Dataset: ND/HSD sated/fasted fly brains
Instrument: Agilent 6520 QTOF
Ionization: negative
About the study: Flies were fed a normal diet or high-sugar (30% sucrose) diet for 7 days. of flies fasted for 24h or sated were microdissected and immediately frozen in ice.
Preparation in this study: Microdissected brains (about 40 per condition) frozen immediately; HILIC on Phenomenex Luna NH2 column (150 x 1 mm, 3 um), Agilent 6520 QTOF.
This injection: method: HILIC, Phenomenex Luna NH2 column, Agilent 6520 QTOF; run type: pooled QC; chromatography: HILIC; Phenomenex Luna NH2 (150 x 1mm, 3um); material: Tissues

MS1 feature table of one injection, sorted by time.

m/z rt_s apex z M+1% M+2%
552.230 220 8.3e2 - - -
435.085 220 8.1e2 - - -
550.217 220 7.6e2 - - -
151.060 221 1.4e3 - - -
490.353 221 1.2e3 - - -
194.938 221 1.2e3 - - -
271.083 221 1.0e3 - - -
176.983 221 9.5e2 - - -
818.579 221 8.2e2 - - -
199.172 221 7.4e2 - - -
216.039 221 7.2e2 - - -
767.522 222 2.0e3 - - -
768.529 222 1.7e3 - - -
464.281 222 1.1e3 - - -
283.027 222 8.4e2 - - -
514.233 222 7.0e2 - - -
356.134 223 1.8e3 - - -
472.245 223 1.7e3 - - -
690.546 223 9.1e2 - - -
490.278 224 1.1e3 - - -
286.100 224 7.2e2 - - -
253.218 225 2.5e3 - - -
392.111 225 1.1e3 - - -
179.055 225 9.9e2 - - -
258.921 225 9.4e2 - - -
247.043 226 2.0e3 - - -
756.578 226 1.2e3 - - -
488.217 226 8.9e2 - - -
230.986 226 7.9e2 - - -
365.236 227 2.3e3 1 26 -
732.586 227 2.3e3 1 39 -
718.534 227 1.1e3 - - -
820.394 227 1.1e3 - - -
754.566 227 9.6e2 - - -
769.533 227 9.4e2 - - -
669.287 227 7.1e2 - - -
409.265 228 2.1e3 1 32 -
654.303 228 1.1e3 - - -
449.260 228 8.3e2 - - -
227.200 228 7.6e2 - - -
